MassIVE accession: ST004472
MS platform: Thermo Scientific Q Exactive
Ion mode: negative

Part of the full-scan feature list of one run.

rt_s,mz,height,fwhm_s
258,202.090,2.3e5,6
258,233.002,1.3e5,15
258,144.035,1.0e5,15
258,498.289,1.1e5,7
258,429.337,1.5e5,5
258,554.316,1.4e5,7
259,507.272,2.4e5,6
259,129.092,3.9e5,9
259,381.192,1.3e5,8
259,345.087,1.1e5,16
259,267.090,5.6e5,7
259,788.523,1.2e5,4
260,265.075,8.8e5,7
260,764.522,5.5e5,4
260,255.052,2.9e5,4
260,358.296,2.8e5,4
260,790.538,1.7e5,4
260,738.507,8.1e5,4
260,766.538,4.5e5,4
260,334.252,3.7e5,4
260,736.492,1.7e5,3
261,115.076,6.1e5,31
261,215.015,2.2e5,10
261,467.155,1.1e5,7
261,869.565,1.5e5,7
261,865.534,1.4e5,4
261,261.034,1.0e5,4
262,892.606,3.0e5,7
262,864.531,2.9e5,4
262,868.561,2.8e5,7
262,844.563,8.4e5,8
262,888.575,2.6e5,6
262,159.056,1.8e5,5
262,171.102,1.5e5,16
262,866.545,1.3e5,7
263,147.066,3.3e5,8
263,183.066,1.9e5,24
263,178.014,1.2e5,11
263,96.970,2.3e5,48
263,870.615,1.3e5,8
264,171.056,1.5e5,12
264,251.037,1.4e5,6
264,154.014,1.3e5,19
266,838.559,2.6e5,7
266,814.515,2.3e5,7
266,121.040,5.4e5,15
266,313.099,3.2e5,7
266,277.122,1.3e5,7
266,315.096,1.2e5,6
267,76.970,1.3e5,25
267,112.985,1.3e5,111
268,173.004,3.2e5,4
269,141.017,6.0e5,59
269,844.606,2.2e5,10
269,814.559,1.5e5,7
269,136.891,1.4e5,36
270,276.978,1.4e5,24
270,790.515,1.3e5,8
270,256.977,1.0e5,24
271,820.565,2.1e5,10
272,134.894,4.6e5,40
273,255.985,1.5e5,26
275,173.004,3.7e5,8
277,173.004,3.6e5,2
277,219.175,2.3e5,119
279,173.004,3.4e5,3
282,173.004,3.4e5,2
283,173.004,3.4e5,2
284,173.004,3.3e5,3
288,105.989,1.4e5,146
294,332.059,1.1e5,45
298,116.004,3.2e5,164
308,118.001,2.0e5,165
315,224.007,2.3e5,153
315,226.004,1.1e5,150
315,222.010,1.8e5,158
350,295.609,2.6e5,82
360,330.919,1.1e5,124
371,153.981,1.6e5,47
397,122.061,2.1e5,79
401,151.059,1.6e5,70
401,213.051,1.0e5,69
404,166.051,5.5e5,83
405,138.056,3.5e5,76
405,206.040,4.8e5,78
405,205.046,1.5e5,60
406,169.070,5.2e5,77
415,481.322,1.1e5,17
417,496.327,1.1e5,22
419,236.105,2.8e5,17
420,221.154,1.9e5,17
422,149.024,1.2e5,23
423,501.653,1.0e5,15
427,640.332,1.0e5,15
427,118.041,1.4e5,60
428,515.326,1.6e5,15
429,178.949,1.0e5,89
429,944.011,1.0e5,14
429,254.623,1.2e5,6
429,816.531,1.1e5,4
430,286.604,5.4e5,5
430,265.075,2.0e5,9
430,243.046,1.9e5,6
430,144.035,1.2e5,164
430,461.249,8.0e5,3
430,341.170,4.2e5,3
430,83.025,3.1e5,12
430,294.601,2.7e5,5
430,592.225,1.5e5,4
430,267.090,1.4e5,8
430,677.664,1.2e5,11
430,294.619,1.2e5,3
430,243.027,1.1e5,7
430,328.162,4.7e5,4
430,857.517,4.3e5,4
430,241.030,3.2e5,6
430,348.177,3.1e5,4
430,314.081,2.5e5,3
430,189.004,2.0e5,4
430,289.616,1.9e5,4
430,356.175,1.5e5,3
430,329.086,1.5e5,3
430,252.054,1.3e5,5
431,122.976,5.2e5,6
431,606.311,1.9e5,3
431,357.207,1.8e5,3
431,335.152,1.8e5,3
431,161.009,1.8e5,4
431,183.060,1.6e5,48
431,448.216,1.5e5,3
431,327.154,1.4e5,4
431,327.959,1.2e5,3
431,337.168,1.2e5,4
431,881.517,1.1e5,4
431,226.012,1.1e5,4
431,299.076,1.0e5,3
431,336.159,5.4e5,4
431,117.019,3.7e5,3
431,329.169,2.8e5,3
431,270.618,2.5e5,3
431,580.361,2.1e5,3
431,349.167,1.5e5,4
431,697.356,1.5e5,4
431,391.197,1.3e5,2
431,263.130,1.2e5,2
431,333.207,1.2e5,2
431,140.986,1.2e5,7
431,177.040,1.2e5,2
431,594.242,1.2e5,4
431,353.137,1.1e5,3
431,476.278,6.1e5,4
431,643.288,6.0e5,3
431,478.294,5.9e5,4
431,810.528,3.6e5,4
431,528.309,3.5e5,4
431,923.504,3.4e5,4
431,834.527,3.2e5,5
431,597.305,3.1e5,4
431,343.149,3.1e5,3
431,319.176,2.9e5,4
431,467.155,2.8e5,3
431,504.309,2.6e5,3
431,806.497,2.4e5,4
431,466.293,2.3e5,4
431,142.998,2.1e5,17
431,883.533,2.0e5,3
431,313.238,2.0e5,3
431,242.176,1.8e5,2
431,446.201,1.8e5,4
431,488.246,1.8e5,3
431,460.216,1.6e5,3
431,782.498,1.5e5,4
431,951.542,1.3e5,4
431,949.526,1.1e5,4
431,931.516,1.1e5,3
431,331.191,1.1e5,2
431,171.056,1.1e5,3
431,882.521,1.1e5,2
431,503.132,1.0e5,3
431,534.990,1.0e5,5
432,317.160,8.2e5,4
432,410.200,6.9e5,4
432,544.317,6.6e5,4
432,433.235,3.9e5,4
432,604.317,3.7e5,3
432,568.266,3.2e5,3
432,626.347,2.8e5,3
432,435.251,2.6e5,4
432,645.303,2.6e5,4
432,208.986,2.4e5,18
432,572.348,2.2e5,4
432,327.181,1.7e5,3
432,544.267,1.7e5,4
432,412.217,1.6e5,3
432,933.533,1.6e5,4
432,528.285,1.6e5,4
432,737.536,1.6e5,4
432,490.264,1.5e5,3
432,144.045,1.3e5,5
432,201.055,1.2e5,12
432,99.009,1.2e5,9
432,542.243,1.2e5,3
432,464.247,1.1e5,3
432,605.661,1.1e5,5
432,305.160,4.2e5,4
432,315.145,3.9e5,5
432,260.104,3.2e5,4
432,297.614,1.9e5,4
432,325.129,1.7e5,2
432,496.247,1.4e5,3
432,481.236,1.3e5,3
432,437.267,1.3e5,4
432,462.232,1.2e5,4
432,594.310,1.1e5,2
432,333.192,1.1e5,2
432,595.288,7.7e5,4
432,331.176,3.7e5,4
432,218.034,3.4e5,49
432,576.286,2.5e5,4
432,457.236,2.0e5,3
432,134.894,1.9e5,8
432,271.041,1.8e5,4
432,224.165,1.5e5,10
432,498.262,1.5e5,4
432,530.695,1.3e5,3
432,622.307,1.2e5,4
432,210.931,1.2e5,9
432,506.324,1.1e5,4
433,192.066,7.4e5,5
433,409.236,2.5e5,4
433,398.104,1.5e5,4
433,462.286,1.4e5,4
433,198.034,1.2e5,2
433,96.960,1.2e5,6
433,408.184,1.2e5,4
433,496.268,2.6e5,4
433,514.658,2.4e5,3
433,228.993,1.2e5,7
433,365.246,1.7e5,4
434,100.004,3.5e5,10
434,226.996,2.8e5,12
434,96.970,1.4e5,19
434,545.489,1.3e5,15
434,220.031,1.0e5,51
434,571.288,2.2e5,6
435,285.126,2.6e5,6
435,208.934,2.9e5,12
436,622.997,1.6e5,28
436,871.342,1.1e5,4
437,116.972,1.0e5,23
438,624.994,1.3e5,15
439,136.051,1.2e5,58
440,330.919,1.5e5,26
440,231.077,2.5e5,12
441,625.993,1.3e5,36
441,530.279,5.2e5,6
441,661.276,2.8e5,7
441,598.492,1.5e5,29
441,804.000,1.1e5,2
442,70.926,1.1e5,9
443,927.008,1.0e5,6
444,258.921,1.6e5,31
444,594.241,1.0e5,7
445,141.029,1.2e5,10
445,143.027,1.2e5,3
445,70.965,1.2e5,3
446,178.051,3.1e5,7
446,945.009,1.2e5,35
447,544.490,2.0e5,44
447,596.495,1.8e5,44
447,840.667,1.3e5,3
447,642.329,1.9e5,14
447,730.667,1.6e5,9
448,234.048,1.5e5,31
448,835.008,1.3e5,8
449,172.098,1.7e5,7
451,528.263,2.4e5,7
451,500.259,1.6e5,5
451,499.266,1.5e5,6
452,263.628,1.7e5,7
452,141.029,1.2e5,5
452,143.027,1.2e5,5
452,70.965,1.1e5,5
452,498.262,5.5e5,6
452,462.286,1.5e5,6
452,554.656,1.8e5,4
452,571.991,1.1e5,41
452,430.316,1.1e5,22
452,465.651,1.1e5,8
452,329.981,1.3e5,23
453,277.129,1.7e5,5
453,800.007,1.3e5,9
453,357.481,1.0e5,40
453,500.278,5.3e5,6
453,158.082,1.7e5,11
453,768.665,1.0e5,25
453,464.301,8.4e5,6
453,595.497,1.5e5,45
454,406.990,2.1e5,45
454,176.952,1.4e5,42
454,496.993,4.4e5,39
455,568.995,1.6e5,33
456,479.991,2.6e5,9
456,676.999,2.1e5,21
456,766.669,2.0e5,5
456,360.977,1.4e5,44
456,675.001,1.3e5,3
456,728.671,1.1e5,8
456,927.009,1.1e5,12
456,275.481,3.9e5,45
456,872.008,1.4e5,19
456,141.029,1.4e5,4
456,392.318,1.3e5,22
457,70.965,1.3e5,4
457,143.027,1.3e5,4
457,87.999,1.0e5,4
457,623.995,2.2e5,42
457,246.991,1.7e5,7
457,586.663,1.5e5,19
457,514.993,2.5e5,44
457,588.660,1.5e5,17
457,657.334,1.4e5,8
458,446.653,3.3e5,36
458,979.345,1.0e5,5
458,252.973,4.4e5,43
458,466.983,3.4e5,42
458,380.489,3.2e5,43
458,487.493,2.8e5,43
458,439.483,2.1e5,45
458,944.011,1.8e5,25
458,137.986,1.8e5,22
458,678.996,1.3e5,4
459,518.654,2.3e5,19
459,587.994,1.9e5,5
459,597.494,1.9e5,19
459,356.483,1.2e5,43
459,143.970,1.2e5,43
459,834.011,1.1e5,23
459,445.987,4.1e5,37
459,659.997,2.0e5,23
459,570.992,1.7e5,17
459,589.325,1.4e5,8
459,534.990,1.2e5,6
459,478.660,1.2e5,5
459,661.993,1.1e5,11
459,567.997,1.1e5,6
459,639.001,1.1e5,10
459,382.486,8.7e5,44
459,513.995,3.3e5,43
459,326.487,2.8e5,42
459,278.476,1.5e5,29
460,784.337,2.3e5,24
460,499.323,1.2e5,29
460,279.039,6.0e5,21
461,71.013,1.7e5,10
461,765.337,1.5e5,25
461,146.028,1.3e5,7
461,834.676,1.2e5,6
461,500.321,5.5e5,40
461,782.339,1.7e5,29
461,587.329,1.6e5,16
461,873.340,1.5e5,33
461,623.330,1.4e5,8
461,874.671,1.2e5,24
461,533.659,1.1e5,8
461,679.661,1.1e5,16
461,98.025,4.2e5,15
461,694.999,1.4e5,19
461,942.014,1.0e5,16
462,444.656,4.7e5,37
462,837.339,3.4e5,41
462,640.998,2.4e5,24
462,543.492,2.1e5,43
462,801.338,1.7e5,7
462,661.327,1.4e5,4
462,786.999,1.3e5,1
462,410.651,1.8e5,35
462,141.029,1.4e5,11
463,276.479,3.9e5,44
463,927.674,1.2e5,6
463,482.654,2.1e5,23
464,489.490,7.0e5,42
464,438.484,3.6e5,44
464,640.332,2.5e5,10
464,304.978,2.4e5,45
464,496.327,2.1e5,41
464,802.670,1.8e5,17
464,643.660,1.1e5,37
464,604.996,1.7e5,12
464,196.973,1.3e5,44
464,530.279,1.3e5,7
464,517.989,6.4e5,40
464,516.657,4.4e5,35
464,274.483,2.6e5,31
464,731.000,1.2e5,18
464,728.004,1.1e5,22
465,383.484,8.6e5,44
465,385.481,3.6e5,44
465,840.002,3.0e5,29
465,658.665,2.0e5,16
